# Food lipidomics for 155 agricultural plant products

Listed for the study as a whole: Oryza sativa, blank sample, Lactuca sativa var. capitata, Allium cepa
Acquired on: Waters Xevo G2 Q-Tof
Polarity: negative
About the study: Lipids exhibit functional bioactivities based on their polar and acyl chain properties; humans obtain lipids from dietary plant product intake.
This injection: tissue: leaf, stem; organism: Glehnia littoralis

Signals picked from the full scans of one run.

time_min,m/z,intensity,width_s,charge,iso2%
0.45,160.840,7.5e2,1,-,-
0.45,134.870,3.9e2,2,-,-
0.45,322.716,3.6e2,3,-,-
0.46,318.713,2.5e2,2,-,-
0.46,180.929,3.5e2,2,-,-
0.46,256.953,4.6e2,1,-,-
0.46,607.139,2.2e2,3,-,-
0.47,191.021,4.0e2,1,-,-
0.48,320.717,6.5e2,1,-,-
0.48,109.041,5.9e2,4,-,-
0.48,144.880,3.5e2,4,-,-
0.48,130.040,3.1e2,2,-,-
0.49,206.978,5.9e2,4,-,-
0.49,322.711,4.2e2,3,-,-
0.49,351.072,2.3e2,2,-,-
0.49,353.087,3.9e2,5,-,-
0.49,121.038,2.0e2,2,-,-
0.50,263.891,3.5e2,3,-,-
0.50,324.711,3.3e2,3,-,-
0.50,137.010,2.4e2,2,-,-
0.50,195.815,3.4e2,2,-,-
0.51,607.131,3.2e2,3,-,-
0.51,197.799,2.3e2,2,-,-
0.51,210.948,6.9e2,2,-,-
0.51,322.718,4.5e2,2,-,-
0.52,134.862,5.5e2,4,-,-
0.52,222.839,4.0e2,2,-,-
0.52,257.819,8.7e2,4,-,-
0.52,109.044,4.4e2,1,-,-
0.52,223.840,3.5e2,3,-,-
0.53,187.863,6.0e2,2,-,-
0.53,158.980,5.3e2,2,-,-
0.53,339.129,4.5e2,2,-,-
0.53,223.844,2.9e2,3,-,-
0.53,239.069,2.4e2,2,-,-
0.53,698.036,3.0e2,3,-,-
0.53,182.839,2.4e2,6,-,-
0.53,189.858,2.3e2,4,-,-
0.54,101.937,3.1e2,3,-,-
0.54,132.866,4.7e2,4,-,-
0.55,109.040,5.3e2,2,-,-
0.55,699.040,2.6e2,2,-,-
0.55,162.840,7.2e2,2,-,-
0.55,107.022,5.2e2,2,-,-
0.56,222.833,3.1e2,3,-,-
0.56,142.881,6.6e2,2,-,-
0.57,610.142,7.9e2,3,-,-
0.57,178.978,7.3e2,3,-,-
0.57,230.090,5.3e2,5,-,-
0.57,125.873,5.1e2,2,-,-
0.57,322.717,3.8e2,2,-,-
0.57,252.999,3.0e2,5,-,-
0.57,164.840,2.2e2,2,-,-
0.58,160.842,6.8e2,5,-,-
0.58,109.043,4.6e2,1,-,-
0.58,141.867,4.5e2,4,-,-
0.58,187.936,3.5e2,3,-,-
0.58,134.990,2.6e2,2,-,-
0.59,162.838,5.7e2,5,-,-
0.59,191.018,2.7e2,2,-,-
0.59,143.864,2.2e2,3,-,-
0.60,324.719,2.3e2,3,-,-
0.60,144.919,2.1e2,4,-,-
0.60,169.834,3.2e2,2,-,-
0.60,610.149,5.7e2,3,-,-
0.60,134.862,3.7e2,2,-,-
0.60,137.009,3.2e2,3,-,-
0.61,259.817,4.7e2,4,-,-
0.61,698.047,4.2e2,1,-,-
0.61,148.051,2.5e2,3,-,-
0.61,142.881,1.8e2,4,-,-
0.61,191.022,3.3e2,1,-,-
0.62,187.863,6.1e2,3,-,-
0.62,189.858,5.8e2,2,-,-
0.62,197.805,5.3e2,2,-,-
0.62,261.892,4.7e2,10,-,-
0.62,132.869,2.7e2,2,-,-
0.62,256.949,2.4e2,3,-,-
0.63,210.950,8.1e2,5,-,-
0.63,320.716,5.1e2,2,-,-
0.63,134.867,3.4e2,8,-,-
0.63,119.027,2.3e2,2,-,-
0.63,322.716,8.0e2,2,-,-
0.63,106.041,3.9e2,3,-,-
0.63,243.903,2.1e2,2,-,-
0.64,607.127,2.6e2,5,-,-
0.64,259.814,3.8e2,2,-,-
0.64,222.842,2.6e2,3,-,-
0.65,127.872,2.4e2,2,-,-
0.65,223.841,3.0e2,2,-,-
0.65,263.895,3.0e2,3,-,-
0.65,119.023,2.7e2,2,-,-
0.66,195.809,6.6e2,4,-,-
0.66,187.860,3.1e2,1,-,-
0.66,109.045,2.9e2,3,-,-
0.67,197.808,8.0e2,3,-,-
0.67,259.094,4.0e2,2,-,-
0.67,230.092,4.9e2,4,-,-
0.67,134.035,2.7e2,5,-,-
0.67,107.025,2.6e2,2,-,-
0.67,146.941,2.5e2,3,-,-
0.67,297.867,2.2e2,2,-,-
0.68,293.174,4.2e2,3,-,-
0.68,324.715,2.1e2,2,-,-
0.68,125.873,3.1e2,4,-,-
0.68,116.025,1.9e2,2,-,-
0.69,322.717,3.2e2,3,-,-
0.70,339.919,2.8e2,2,-,-
0.70,263.889,2.8e2,5,-,-
0.70,293.180,5.8e2,3,-,-
0.70,109.039,5.5e2,3,-,-
0.70,297.871,2.7e2,1,-,-
0.71,324.712,2.5e2,5,-,-
0.71,136.051,2.0e2,2,-,-
0.72,320.718,5.6e2,6,-,-
0.72,141.869,2.4e2,3,-,-
0.72,303.944,3.7e2,3,-,-
0.72,259.098,6.2e2,3,-,-
0.73,142.882,6.7e2,2,-,-
0.73,158.979,2.1e2,3,-,-
0.73,164.834,1.8e2,2,-,-
0.73,109.046,2.4e2,2,-,-
0.74,160.843,7.5e2,1,-,-
0.74,134.034,3.2e2,4,-,-
0.74,263.889,2.8e2,3,-,-
0.74,199.804,3.2e2,3,-,-
0.75,158.973,3.0e2,3,-,-
0.75,299.860,2.3e2,2,-,-
0.75,121.041,2.1e2,5,-,-
0.75,297.873,1.9e2,2,-,-
0.76,144.877,5.7e2,2,-,-
0.77,132.869,2.5e2,2,-,-
0.77,463.083,2.1e2,3,-,-
0.77,206.969,3.1e2,1,-,-
0.77,144.883,2.8e2,1,-,-
0.78,257.823,5.7e2,3,-,-
0.78,178.978,4.8e2,3,-,-
0.78,220.844,2.6e2,2,-,-
0.78,297.868,2.5e2,2,-,-
0.78,109.042,7.3e2,3,-,-
0.78,141.864,6.3e2,2,-,-
0.78,199.796,5.3e2,2,-,-
0.79,255.825,6.7e2,3,-,-
0.79,293.176,4.5e2,2,-,-
0.79,305.940,2.5e2,1,-,-
0.79,160.053,1.8e2,3,-,-
0.80,255.821,6.8e2,4,-,-
0.80,259.818,2.7e2,2,-,-
0.80,109.040,4.7e2,3,-,-
0.80,162.841,2.9e2,2,-,-
0.80,341.908,2.4e2,3,-,-
0.80,121.045,1.9e2,3,-,-
0.80,199.804,5.8e2,2,-,-
0.80,184.950,2.1e2,3,-,-
0.81,158.975,2.8e2,4,-,-
0.81,162.833,2.6e2,2,-,-
0.81,134.990,2.3e2,2,-,-
0.81,263.891,5.5e2,2,-,-
0.81,261.895,4.0e2,5,-,-
0.81,324.716,2.3e2,2,-,-
0.82,134.038,3.2e2,1,-,-
0.82,144.885,2.5e2,3,-,-
0.82,191.017,1.8e2,3,-,-
0.82,223.840,2.7e2,3,-,-
0.82,102.948,1.9e2,3,-,-
0.84,210.952,5.0e2,5,-,-
0.84,322.718,4.6e2,2,-,-
0.84,263.886,2.8e2,4,-,-
0.84,222.835,2.1e2,2,-,-
0.85,341.050,6.6e2,2,-,-
0.85,144.880,3.5e2,1,-,-
0.85,144.925,2.2e2,3,-,-
0.85,303.939,4.3e2,6,-,-
0.86,109.042,4.6e2,2,-,-
0.86,324.712,2.7e2,3,-,-
0.86,255.821,7.9e2,4,-,-
0.86,428.627,2.3e2,2,-,-
0.86,609.140,4.6e2,2,-,-
0.87,162.844,5.0e2,2,-,-
0.87,107.024,3.7e2,2,-,-
0.88,100.934,6.6e2,2,-,-
0.88,160.843,2.9e2,3,-,-
0.88,142.884,2.4e2,2,-,-
0.88,299.864,2.2e2,2,-,-
0.88,119.025,1.9e2,5,-,-
0.88,125.872,6.1e2,2,-,-
0.89,187.861,6.6e2,3,-,-
0.90,199.803,6.1e2,3,-,-
0.90,144.881,3.2e2,5,-,-
0.90,210.953,6.2e2,3,-,-
0.90,220.847,2.3e2,1,-,-
0.91,223.840,3.2e2,1,-,-
0.91,255.824,8.1e2,2,-,-
0.91,206.972,3.8e2,2,-,-
0.92,158.975,2.6e2,4,-,-
0.92,306.938,2.3e2,2,-,-
0.93,109.039,6.9e2,3,-,-
0.93,261.890,6.0e2,3,-,-
0.93,265.143,4.7e2,2,-,-
0.93,295.043,3.6e2,2,-,-
0.93,167.880,2.8e2,3,-,-
0.93,299.861,2.4e2,2,-,-
0.94,255.820,7.4e2,2,-,-
0.94,109.043,5.8e2,3,-,-
0.94,320.721,5.4e2,1,-,-
0.94,134.037,2.3e2,3,-,-
0.94,206.975,3.1e2,6,-,-
0.94,210.948,3.0e2,3,-,-
0.94,313.973,3.0e2,2,-,-
0.94,339.921,6.8e2,1,-,-
0.94,187.863,4.4e2,3,-,-
0.95,199.800,3.4e2,2,-,-
0.95,223.841,3.1e2,2,-,-
0.95,610.147,3.0e2,2,-,-
0.96,265.147,3.5e2,3,-,-
0.96,303.935,5.2e2,2,-,-
0.96,134.863,3.7e2,1,-,-
0.97,162.839,5.4e2,2,-,-
0.97,318.718,2.3e2,4,-,-
0.97,299.864,3.6e2,3,-,-
0.98,259.816,2.4e2,3,-,-
0.98,305.938,4.3e2,1,-,-
0.98,297.868,3.4e2,5,-,-
0.99,263.886,3.6e2,1,-,-
0.99,158.976,2.3e2,3,-,-
1.00,100.927,2.7e2,2,-,-
1.00,299.868,1.8e2,3,-,-
1.00,134.032,5.4e2,3,-,-
1.00,206.970,4.3e2,1,-,-
1.00,303.938,2.9e2,2,-,-
1.00,107.025,5.8e2,1,-,-
1.01,320.717,4.6e2,6,-,-
1.01,160.845,4.5e2,2,-,-
1.01,339.916,4.4e2,2,-,-
1.02,199.806,3.9e2,3,-,-
1.02,130.040,2.6e2,2,-,-
1.02,100.934,7.2e2,2,-,-
1.03,120.060,3.7e2,2,-,-
1.03,158.978,3.4e2,1,-,-
1.03,297.867,3.1e2,2,-,-
1.03,119.027,2.8e2,2,-,-
1.03,121.041,2.8e2,4,-,-
1.03,255.825,5.0e2,3,-,-
1.03,224.827,2.2e2,1,-,-
1.04,324.713,5.2e2,2,-,-
1.04,261.890,3.8e2,3,-,-
1.04,144.923,2.7e2,2,-,-
1.04,252.998,2.1e2,2,-,-
1.05,210.942,7.7e2,2,-,-
1.05,132.868,2.4e2,3,-,-
1.06,207.838,1.9e2,2,-,-
1.06,180.840,8.7e2,4,-,-
1.06,100.932,6.7e2,2,-,-
1.06,252.995,3.9e2,2,-,-
1.06,144.883,2.9e2,3,-,-
1.06,305.936,2.6e2,2,-,-
1.07,141.870,2.9e2,3,-,-
1.08,320.713,5.8e2,5,-,-
1.08,609.147,4.8e2,4,-,-
1.08,259.818,3.2e2,2,-,-
1.09,257.822,5.3e2,4,-,-
1.09,210.951,7.3e2,2,-,-
1.10,297.869,5.0e2,3,-,-
1.10,178.976,3.3e2,4,-,-
1.10,142.042,2.1e2,2,-,-
1.10,180.838,8.6e2,4,-,-
1.10,339.916,3.5e2,2,-,-
1.10,142.884,2.1e2,5,-,-
1.11,189.858,3.1e2,2,-,-
1.11,144.879,3.6e2,3,-,-
1.11,187.863,4.4e2,2,-,-
1.12,119.027,3.2e2,3,-,-
1.12,199.806,4.3e2,7,-,-
1.12,136.050,2.2e2,2,-,-
1.13,255.824,7.4e2,1,-,-
1.13,100.931,5.4e2,3,-,-
1.13,309.175,4.3e2,4,-,-
1.14,137.007,2.8e2,3,-,-
1.14,130.041,2.6e2,2,-,-
1.14,299.008,5.0e2,2,-,-
1.14,261.889,3.2e2,3,-,-
1.15,144.923,3.0e2,1,-,-
1.15,324.709,2.1e2,2,-,-
1.16,420.013,7.6e2,2,-,-
1.16,109.041,7.3e2,5,-,-
1.16,432.046,4.3e2,2,-,-
1.16,437.200,3.5e2,1,-,-
1.16,322.717,4.6e2,2,-,-
1.16,430.047,3.6e2,1,-,-
1.16,144.886,2.5e2,2,-,-
1.17,148.055,3.4e2,3,-,-
1.17,263.891,2.7e2,4,-,-
1.17,142.881,2.5e2,2,-,-
1.17,107.025,2.2e2,3,-,-
1.18,421.007,4.5e2,2,-,-
1.18,210.948,4.1e2,5,-,-
1.18,125.873,3.1e2,11,-,-
1.18,421.149,3.0e2,2,-,-
1.18,609.149,3.4e2,6,-,-
1.19,430.040,4.4e2,3,-,-
1.19,143.862,3.0e2,3,-,-
1.19,257.820,7.1e2,7,-,-
1.19,187.864,2.9e2,4,-,-
1.19,134.034,2.8e2,3,-,-
1.19,116.926,2.8e2,3,-,-
1.19,158.975,6.3e2,2,-,-
1.20,121.037,6.2e2,2,-,-
1.20,320.721,4.9e2,3,-,-
1.20,322.712,5.2e2,3,-,-
1.20,162.838,4.8e2,3,-,-
1.20,432.037,3.8e2,3,-,-
1.20,142.887,2.8e2,2,-,-
1.21,109.038,7.5e2,2,-,-
1.21,144.884,3.7e2,1,-,-
1.22,121.043,4.4e2,1,-,-
1.22,162.840,5.7e2,6,-,-
1.22,146.941,5.1e2,1,-,-
1.22,160.842,6.0e2,4,-,-
1.22,324.714,3.9e2,1,-,-
1.22,299.203,2.3e2,3,-,-
1.23,422.009,6.2e2,1,-,-
1.23,421.023,2.4e2,2,-,-
1.24,312.176,1.8e2,2,-,-
1.24,420.006,5.4e2,3,-,-
1.24,311.167,4.5e2,3,-,-
1.24,121.040,3.8e2,1,-,-
1.25,191.021,3.4e2,2,-,-
1.25,223.838,2.5e2,2,-,-
1.25,158.975,7.3e2,4,-,-
1.25,106.041,5.6e2,1,-,-
1.25,261.901,3.6e2,3,-,-
1.25,182.837,1.9e2,2,-,-
1.26,422.015,7.6e2,2,-,-
1.27,141.868,2.1e2,2,-,-
1.27,261.894,6.1e2,3,-,-
1.27,144.879,3.8e2,2,-,-
1.27,259.816,3.0e2,4,-,-
1.28,144.924,3.1e2,3,-,-
1.28,178.979,3.0e2,2,-,-
1.30,187.867,4.0e2,2,-,-
1.31,162.840,4.6e2,2,-,-
1.31,144.881,3.6e2,1,-,-
1.32,305.934,2.2e2,2,-,-
1.32,169.876,2.0e2,4,-,-
1.32,341.051,2.3e2,5,-,-
1.33,210.950,7.1e2,3,-,-
1.33,107.026,2.2e2,1,-,-
1.33,257.818,7.7e2,12,-,-
1.33,299.870,3.4e2,2,-,-
1.33,121.043,2.2e2,2,-,-
1.33,223.839,2.1e2,3,-,-
1.34,253.000,1.9e2,2,-,-
1.34,225.795,2.3e2,3,-,-
1.35,199.803,5.4e2,5,-,-
1.35,303.939,3.9e2,3,-,-
1.35,145.044,2.8e2,2,-,-
1.35,153.868,2.7e2,3,-,-
1.36,297.873,3.5e2,2,-,-
1.37,187.858,2.3e2,3,-,-
1.37,320.720,6.0e2,6,-,-
1.37,148.053,2.3e2,3,-,-
1.38,142.885,3.2e2,2,-,-
1.38,324.712,4.2e2,3,-,-
1.39,121.039,2.5e2,2,-,-
1.39,107.023,4.4e2,2,-,-
1.39,106.040,2.3e2,1,-,-
1.39,175.024,2.1e2,4,-,-
1.40,210.949,4.2e2,2,-,-
1.40,299.201,2.2e2,2,-,-
1.41,189.857,2.5e2,3,-,-
1.41,206.970,2.3e2,5,-,-
1.41,134.868,2.8e2,3,-,-
1.41,141.868,2.7e2,3,-,-
1.41,178.981,2.6e2,1,-,-
1.42,299.867,3.9e2,4,-,-
1.42,399.933,2.4e2,4,-,-
1.42,132.867,1.9e2,1,-,-
1.42,162.837,4.1e2,2,-,-
1.42,121.038,2.6e2,2,-,-
1.42,261.893,5.3e2,2,-,-
1.42,127.873,1.9e2,2,-,-
1.43,144.880,4.3e2,1,-,-
1.43,144.927,3.7e2,1,-,-
1.43,210.952,4.2e2,3,-,-
1.43,303.941,2.0e2,2,-,-
1.44,134.037,2.9e2,1,-,-
1.45,101.933,4.1e2,2,-,-
1.45,263.890,3.3e2,2,-,-
1.45,142.884,2.8e2,3,-,-
1.46,182.837,3.2e2,1,-,-
1.46,160.842,3.0e2,3,-,-
1.46,339.917,3.8e2,4,-,-
1.46,191.019,2.6e2,5,-,-
1.46,305.935,2.2e2,3,-,-
1.47,297.870,4.2e2,5,-,-
1.47,106.040,2.3e2,1,-,-
1.47,339.908,2.2e2,3,-,-
1.47,199.806,6.0e2,7,-,-
1.47,142.878,3.5e2,2,-,-
1.47,299.200,2.0e2,3,-,-
